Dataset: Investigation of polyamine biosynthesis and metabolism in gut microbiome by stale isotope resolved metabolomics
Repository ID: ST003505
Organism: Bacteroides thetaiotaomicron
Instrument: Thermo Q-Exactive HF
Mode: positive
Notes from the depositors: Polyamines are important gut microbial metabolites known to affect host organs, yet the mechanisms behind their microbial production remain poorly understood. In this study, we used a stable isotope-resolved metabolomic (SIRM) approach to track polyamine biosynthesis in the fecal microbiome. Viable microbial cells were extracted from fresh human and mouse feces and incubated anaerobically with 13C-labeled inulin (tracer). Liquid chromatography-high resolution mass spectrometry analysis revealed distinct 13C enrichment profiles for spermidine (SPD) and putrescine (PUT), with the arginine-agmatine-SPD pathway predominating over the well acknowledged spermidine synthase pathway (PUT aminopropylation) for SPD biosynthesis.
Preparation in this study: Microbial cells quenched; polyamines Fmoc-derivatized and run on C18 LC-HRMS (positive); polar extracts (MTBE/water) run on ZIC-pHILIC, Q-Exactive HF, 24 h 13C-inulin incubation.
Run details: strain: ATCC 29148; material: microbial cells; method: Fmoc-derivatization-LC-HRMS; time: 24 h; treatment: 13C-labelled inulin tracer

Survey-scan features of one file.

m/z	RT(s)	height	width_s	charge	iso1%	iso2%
192.1020	352	8.1e5	14	-	-	-
113.9640	352	1.3e6	69	-	-	-
191.1180	352	1.2e6	14	1	13	-
219.1130	353	1.1e6	14	-	-	-
101.0795	353	1.7e6	20	-	-	-
441.2022	354	6.0e6	10	1	28	6
98.5125	354	2.2e6	44	-	-	-
102.0135	355	7.8e6	16	-	-	-
328.1816	355	1.1e6	16	1	21	-
452.1818	355	1.1e6	9	1	21	-
219.1745	357	7.8e6	14	1	15	-
246.2429	357	6.5e6	10	1	15	-
538.2485	357	2.2e6	10	1	36	27
355.1654	357	2.2e6	14	1	23	-
130.1592	357	1.9e6	170	1	10	-
466.2338	357	1.7e6	16	-	-	-
191.0836	357	1.2e6	13	-	-	-
391.1651	357	1.2e6	9	1	22	-
362.1655	357	1.2e6	12	1	20	-
179.5756	357	8.7e5	12	-	-	-
381.2173	357	2.5e6	11	1	30	11
603.2310	357	1.3e6	10	1	40	24
215.1181	357	9.8e5	14	-	-	-
664.3753	357	9.2e5	10	1	42	-
360.1709	358	7.8e5	11	1	33	-
472.2908	360	3.1e6	8	1	28	7
312.1344	360	1.8e6	15	-	-	-
257.0809	360	1.1e6	12	-	-	-
290.2690	361	2.0e6	10	1	19	-
407.2329	361	1.7e6	10	1	38	-
171.1493	363	1.7e6	75	-	-	-
106.9924	363	1.4e6	45	-	-	-
78.9977	363	7.7e5	60	-	-	-
262.2379	364	7.4e5	10	-	-	-
207.0681	364	7.3e5	13	-	-	-
395.2331	365	1.3e6	11	1	23	16
422.2439	365	1.2e6	10	1	28	-
82.5377	366	2.8e6	10	-	-	-
144.0430	367	1.5e6	96	-	-	-
113.9640	367	1.3e6	13	-	-	-
272.0893	367	1.0e6	14	1	18	-
195.0806	367	8.7e5	28	-	-	-
396.3263	367	2.6e6	10	1	32	-
114.0917	367	1.5e6	101	-	-	-
262.1052	367	1.1e6	15	-	-	-
287.0915	370	2.9e6	13	1	20	-
88.0237	370	1.4e6	22	-	-	-
198.0010	370	1.6e6	76	-	-	-
579.3180	370	8.2e5	17	1	36	-
236.1282	371	2.0e6	14	-	-	-
398.3725	371	9.4e5	10	1	28	-
398.3664	371	7.4e5	10	-	-	-
482.2653	372	9.9e5	18	-	-	-
274.1075	372	8.8e5	13	-	-	-
378.1449	373	5.6e6	12	1	26	4
120.0811	373	1.3e6	18	1	11	-
350.1863	373	2.4e6	9	1	25	-
240.1231	373	1.4e6	16	-	-	-
295.1443	374	3.7e6	13	1	21	-
166.0864	374	1.1e6	20	-	-	-
159.0063	374	1.5e6	119	-	-	-
383.1967	375	8.4e5	13	-	-	-
159.0653	376	2.5e6	12	-	-	-
336.1654	376	1.1e6	11	-	-	-
313.0894	376	8.6e5	10	1	15	-
98.5125	379	2.2e6	4	-	-	-
167.0129	379	1.9e6	23	-	-	-
102.5096	379	1.6e6	48	-	-	-
91.0281	379	8.8e5	104	-	-	-
130.0653	380	2.7e6	9	-	-	-
309.0871	380	1.2e6	15	1	21	-
262.1228	380	4.7e6	10	1	19	-
364.2020	382	6.3e6	9	1	27	3
130.0653	382	3.5e6	9	-	-	-
94.0456	384	1.6e6	29	-	-	-
111.0395	384	3.7e6	8	-	-	-
139.4972	384	9.5e5	25	-	-	-
414.3368	385	1.6e6	17	-	-	-
430.2492	385	4.9e6	9	1	28	4
118.9842	385	1.1e6	133	-	-	-
125.9865	386	4.3e6	124	-	-	-
82.5377	386	2.7e6	15	-	-	-
97.9918	386	1.6e6	123	-	-	-
171.0346	386	1.6e6	80	-	-	-
123.0406	386	1.2e6	35	1	12	-
452.1818	387	2.9e6	11	1	29	-
188.0473	387	8.5e5	12	-	-	-
425.2071	387	2.3e6	12	1	28	6
114.0917	388	1.6e6	10	-	-	-
613.3024	389	3.4e6	15	1	37	-
118.0866	389	1.6e6	70	-	-	-
200.0863	389	1.4e6	16	1	16	-
234.0707	389	7.4e5	13	1	17	-
262.0656	390	3.3e6	14	1	14	-
280.0762	390	2.1e6	12	-	-	-
257.2224	390	7.5e5	13	-	-	-
228.0812	391	5.6e6	14	1	16	-
218.0969	391	1.6e6	15	-	-	-
118.0865	391	1.6e6	4	-	-	-
332.1438	391	7.8e5	8	1	27	-
230.0880	392	1.8e6	14	1	11	17
246.0918	392	1.4e6	14	1	22	-
252.0812	392	1.2e6	15	1	20	9
298.1595	392	7.4e5	9	1	28	-
102.5096	392	1.5e6	12	-	-	-
360.1595	392	1.3e6	9	1	27	-
434.1712	393	3.0e6	11	1	26	5
88.0237	393	1.0e6	7	-	-	-
102.0135	394	7.7e6	6	-	-	-
245.0810	394	5.4e6	13	1	15	-
356.0710	395	1.5e6	12	1	17	-
118.0865	396	1.7e6	12	-	-	-
439.2229	396	1.2e6	12	-	-	-
206.0470	397	8.3e5	13	2	26	-
88.0237	399	8.4e5	6	-	-	-
130.1592	401	1.6e6	5	-	-	-
94.0456	401	1.8e6	20	-	-	-
241.0971	401	9.4e5	11	1	21	-
114.0916	402	1.8e6	10	-	-	-
82.5377	403	2.9e6	21	-	-	-
130.0653	403	4.6e6	7	1	10	-
247.1231	403	2.7e6	11	-	-	-
172.0758	404	4.3e6	13	1	13	-
245.1075	404	9.2e5	10	-	-	-
144.0809	404	9.0e5	12	1	15	-
118.0654	404	8.7e5	15	-	-	-
140.0020	404	7.4e5	11	-	-	-
102.0343	404	4.1e6	6	-	-	-
98.5125	404	2.7e6	28	-	-	-
88.0237	406	1.3e6	4	-	-	-
106.9923	406	1.4e6	24	-	-	-
276.2807	407	1.4e6	9	-	-	-
271.0601	408	5.5e6	12	1	16	-
230.2480	408	5.0e6	8	1	17	-
260.2585	408	1.3e6	10	1	20	-
348.1343	408	7.4e5	10	-	-	-
161.0502	410	3.0e6	116	-	-	-
243.1017	410	7.6e6	11	-	-	-
98.5125	410	2.6e6	19	-	-	-
479.2291	410	1.6e6	14	1	29	-
259.0917	410	8.4e5	18	-	-	-
123.0443	410	7.6e5	14	-	-	-
362.3265	412	6.3e6	8	1	23	4
219.1745	412	1.8e6	10	1	18	-
244.1050	412	1.3e6	11	-	-	-
111.0395	413	5.1e6	7	-	-	-
102.0343	413	4.5e6	9	-	-	-
465.2134	413	4.1e6	11	1	30	6
318.2794	413	3.1e6	9	1	22	-
334.2952	413	2.3e6	9	1	20	-
252.0838	413	1.6e6	11	2	30	-
101.0795	413	1.6e6	8	-	-	-
406.3527	413	9.5e5	10	1	34	-
381.1445	414	8.2e5	15	1	28	-
250.1439	415	5.2e6	13	1	19	16
218.5628	415	3.3e6	12	2	24	-
120.0810	415	1.9e6	14	1	9	-
440.1397	415	1.3e6	12	-	-	-
226.1803	416	2.9e6	12	1	16	-
166.0864	416	1.9e6	12	-	-	-
244.1909	416	1.3e6	11	1	20	-
88.0237	416	1.2e6	7	-	-	-
202.0822	416	9.5e5	12	-	-	-
272.2585	416	9.2e5	10	1	20	-
411.1133	416	8.0e5	12	1	29	-
238.5784	417	9.6e5	11	-	-	-
369.1446	418	4.8e6	13	1	23	-
242.1136	418	1.9e6	12	-	-	-
447.1665	418	1.1e6	12	-	-	-
355.1285	418	9.5e5	10	1	26	-
213.0546	418	9.4e5	13	2	32	-
438.2025	418	7.4e6	12	1	26	4
260.2497	418	2.7e6	10	-	-	-
101.0795	418	1.6e6	6	-	-	-
264.2631	418	1.3e6	10	-	-	-
480.1712	418	9.1e5	12	-	-	-
273.5812	418	7.8e5	10	-	-	-
509.2114	418	7.3e5	12	-	-	-
430.0901	419	8.0e5	14	1	28	-
258.2429	420	4.3e6	10	1	25	-
250.1122	420	4.1e6	10	1	14	8
247.5837	420	1.5e6	12	2	28	-
508.2081	420	2.4e6	13	-	-	-
262.2564	420	2.0e6	10	1	25	-
388.1214	421	6.0e6	11	1	24	4
213.5379	421	8.1e5	9	2	31	-
222.5432	421	7.9e5	12	-	-	-
216.1596	422	2.5e6	11	-	-	-
295.2269	423	1.4e6	13	1	24	-
245.5862	423	1.2e6	13	-	-	-
88.0237	423	1.1e6	2	-	-	-
205.6145	423	1.1e6	13	-	-	-
195.1381	424	9.2e5	12	1	22	-
163.0390	425	7.0e6	13	1	10	-
412.1867	425	4.8e6	12	1	25	4
417.1559	425	1.6e6	10	1	28	-
254.5915	425	1.3e6	13	-	-	-
256.2635	425	1.2e6	8	1	15	-
234.0914	425	9.2e5	10	-	-	-
494.1867	425	7.4e5	10	-	-	-
256.1292	426	1.8e6	12	1	14	-
79.0185	427	2.7e6	21	-	-	-
88.0237	427	1.3e6	4	-	-	-
348.6097	428	3.7e6	16	-	-	-
281.0866	428	8.0e5	12	2	28	-
339.6170	428	1.2e6	16	2	61	-
355.5918	428	8.6e5	15	-	-	-
212.1031	429	5.1e6	11	1	10	-
244.0864	429	4.9e6	10	2	27	-
232.5784	429	3.0e6	13	-	-	-
468.1713	429	2.9e6	12	1	28	-
466.1977	429	1.9e6	11	1	31	-
523.2189	429	1.9e6	12	1	28	-
169.0972	429	1.0e6	12	-	-	-
316.2847	429	8.7e5	21	1	29	-
677.2352	429	7.4e5	12	-	-	-
660.2675	429	2.1e6	13	-	-	-
464.2181	429	1.6e6	20	-	-	-
551.1981	429	1.5e6	10	2	63	-
364.6178	430	2.9e6	15	2	40	-
132.0657	431	5.2e6	12	1	6	-
548.1426	431	1.5e6	15	1	31	30
517.1747	431	9.7e5	10	2	63	-
233.0802	431	9.1e5	10	-	-	-
214.5546	431	8.4e5	8	2	26	-
217.0573	431	2.1e6	14	2	29	-
176.0555	431	2.0e6	13	-	-	-
186.1238	431	2.0e6	11	1	21	-
675.2306	431	1.9e6	13	2	78	-
678.2389	432	6.4e6	19	1	37	33
402.1562	432	5.9e6	11	1	39	16
348.1073	432	4.8e6	16	1	26	-
244.2636	432	3.7e6	10	-	-	-
437.1290	432	1.6e6	10	1	33	-
414.1129	432	1.3e6	12	1	19	-
394.1763	432	9.8e5	10	1	28	-
332.3160	432	9.4e5	8	1	21	-
552.2008	432	9.3e5	8	-	-	-
524.1693	432	9.0e5	8	2	56	-
226.0625	432	2.6e6	13	-	-	-
426.3366	433	2.0e6	8	1	30	-
255.0765	434	1.5e6	10	1	19	-
130.0081	435	6.4e6	4	-	-	-
480.2131	435	4.3e6	16	-	-	-
336.2603	436	9.1e5	14	-	-	-
130.0081	437	6.5e6	4	-	-	-
304.2846	437	1.2e6	9	1	23	-
259.5836	437	1.1e6	13	2	25	-
175.1078	437	2.5e6	13	-	-	-
481.2164	437	1.3e6	14	1	26	-
88.0237	438	1.3e6	10	-	-	-
398.1801	439	7.3e6	11	1	26	-
311.1390	439	2.4e6	10	1	19	-
201.0870	439	1.7e6	22	-	-	-
431.1715	440	3.9e6	11	1	27	-
218.0651	440	3.9e6	12	2	24	-
439.1448	440	1.9e6	19	1	24	-
367.1653	440	9.4e5	10	-	-	-
130.0081	440	6.4e6	12	-	-	-
558.2057	440	8.9e5	10	2	84	-
328.1543	441	8.0e5	11	1	37	-
451.1864	442	3.2e6	12	1	28	7
331.1441	443	1.6e6	9	1	24	-
372.1807	443	1.2e6	10	1	27	-
441.1811	443	1.1e6	9	2	62	-
482.1868	443	4.8e6	11	1	26	-
383.1966	443	4.6e6	11	1	27	19
444.1895	443	2.0e6	10	1	26	-
255.2068	443	1.1e6	9	-	-	-
243.1058	443	8.3e5	10	2	35	-
405.1788	443	8.1e5	10	1	38	-
200.1395	444	2.4e6	12	1	12	-
183.1129	444	1.2e6	11	-	-	-
239.5862	444	5.1e6	12	2	27	-
426.7001	444	9.0e5	11	2	59	-
101.0795	446	1.8e6	23	-	-	-
278.2786	446	7.7e5	12	1	30	-
100.0398	446	2.6e6	10	-	-	-
276.2720	446	8.9e5	10	1	31	-
389.1893	446	8.1e5	8	-	-	-
344.1316	447	3.8e6	8	1	25	-
325.1548	447	3.6e6	10	-	-	-
82.5377	447	2.6e6	7	-	-	-
355.1281	447	2.4e6	11	-	-	-
118.0654	447	1.7e6	14	-	-	-
236.1413	447	1.1e6	11	-	-	-
274.2651	447	9.5e5	11	1	30	-
272.2584	447	9.0e5	12	-	-	-
376.1633	447	8.7e5	9	-	-	-
186.1108	447	8.4e5	10	-	-	-
130.0501	447	8.4e5	13	-	-	-
230.1752	448	1.2e6	12	-	-	-
185.1075	449	6.3e6	11	-	-	-
466.1977	449	2.1e6	10	1	30	-
370.1287	449	1.7e6	10	1	20	-
213.5467	449	1.5e6	10	2	32	-
148.0605	449	1.5e6	10	-	-	-
326.1586	449	7.7e5	10	-	-	-
319.1441	449	7.9e5	9	-	-	-
484.7149	449	7.7e5	11	2	70	-
446.2077	449	7.4e5	10	1	32	-
158.0926	450	1.7e6	10	-	-	-
225.0547	450	8.7e5	12	-	-	-
103.5080	451	1.1e6	122	-	-	-
88.0237	451	1.1e6	6	-	-	-
227.0704	451	9.8e5	23	-	-	-
84.9603	452	1.5e6	15	-	-	-
579.2812	452	9.4e5	12	1	40	-
670.2727	452	7.5e5	10	1	55	35
143.9969	453	1.7e6	47	-	-	-
318.1450	453	1.3e6	10	-	-	-
88.0237	453	1.3e6	2	-	-	-
574.2131	453	1.1e6	10	1	32	-
130.0081	453	6.5e6	19	-	-	-
258.2793	453	3.6e6	8	1	18	-
276.5941	454	4.7e6	9	2	32	-
102.5096	454	1.9e6	74	-	-	-
457.1872	456	2.5e6	10	1	27	-
88.0237	456	1.2e6	5	-	-	-
104.5074	456	7.6e5	100	-	-	-
166.0864	457	9.1e5	12	-	-	-
102.0343	458	4.5e6	16	-	-	-
98.5125	458	3.6e6	47	-	-	-
264.1596	458	3.2e6	11	1	21	-
359.1140	458	2.0e6	10	1	21	-
390.3579	458	2.0e6	9	-	-	-
81.5212	458	1.4e6	23	-	-	-
110.0204	458	1.4e6	28	-	-	-
120.0811	458	9.4e5	10	-	-	-
100.0333	458	9.1e5	40	-	-	-
362.3264	458	7.9e5	10	1	25	-
179.0607	458	7.3e5	33	-	-	-
266.1663	458	1.0e6	10	1	21	-
84.9603	459	1.5e6	12	-	-	-
145.0353	460	1.2e6	81	-	-	-
295.1021	460	7.7e5	10	2	40	-
318.3004	460	2.9e6	12	1	20	-
551.2502	460	1.7e6	11	1	28	-
143.9969	460	1.6e6	11	-	-	-
492.2130	460	9.0e5	12	1	27	-
113.9640	461	1.9e6	101	-	-	-
452.1815	461	8.1e5	9	1	33	22
238.1262	461	1.8e6	10	-	-	-
420.1556	461	9.6e5	10	1	35	15
480.2494	461	8.7e5	17	1	31	-
171.0918	462	1.8e6	10	-	-	-
111.0395	463	4.9e6	16	-	-	-
82.5377	463	2.8e6	5	-	-	-
94.0456	463	1.9e6	40	-	-	-
110.0204	463	1.8e6	13	-	-	-
296.3078	463	1.6e6	14	-	-	-
264.1020	463	6.2e6	8	2	32	-
294.3010	463	4.7e6	13	1	24	-
508.2026	463	3.2e6	8	-	-	-
234.0782	463	1.8e6	8	-	-	-
256.1132	463	8.0e5	9	2	36	-
252.5940	464	4.8e6	8	2	28	-
448.6808	464	8.1e5	7	2	51	-
467.1971	464	7.6e5	8	2	63	-
251.5749	464	8.2e5	8	-	-	-
88.0237	465	1.2e6	3	-	-	-
509.2060	465	1.0e6	8	-	-	-
256.2636	465	8.9e5	8	-	-	-
225.0729	466	3.2e6	9	2	33	-
453.1603	466	2.0e6	8	1	29	14
344.1075	466	1.0e6	7	-	-	-
111.0395	466	4.9e6	5	-	-	-
102.0343	466	4.4e6	2	-	-	-
289.2842	466	3.7e6	13	-	-	-
215.1028	466	3.3e6	12	-	-	-
82.5377	466	2.5e6	9	-	-	-
293.2976	466	2.4e6	12	-	-	-
191.0598	466	2.1e6	7	2	24	-
189.1235	466	2.0e6	12	-	-	-
123.0406	466	1.5e6	37	-	-	-
226.0626	466	1.5e6	9	2	30	-
154.9903	466	1.4e6	35	-	-	-
182.0546	466	1.2e6	7	2	19	-
106.0503	466	1.2e6	10	-	-	-
414.2014	466	1.0e6	9	-	-	-
635.8310	466	1.0e6	11	2	80	-
385.1493	466	1.0e6	5	2	53	-
84.0814	466	7.9e5	14	-	-	-
397.2123	467	1.3e6	11	1	30	-
441.2026	467	8.1e5	13	-	-	-
532.2442	467	8.0e5	12	-	-	-
220.0625	467	7.9e5	7	-	-	-
373.6230	467	1.2e6	5	2	57	-
192.1384	467	1.1e6	9	-	-	-
306.1102	467	9.7e5	8	-	-	-
413.1981	468	3.7e6	12	-	-	-
392.1385	468	1.8e6	6	2	45	-
284.1282	469	5.1e6	8	1	21	-
345.5921	469	9.9e5	12	-	-	-
365.6074	469	9.6e5	6	2	56	-
605.1868	469	7.3e5	5	-	-	-
240.1384	469	1.1e6	9	-	-	-
189.0441	470	6.4e6	13	2	22	-
157.0972	470	5.9e6	2	-	-	-
381.1026	470	5.2e6	13	1	25	-
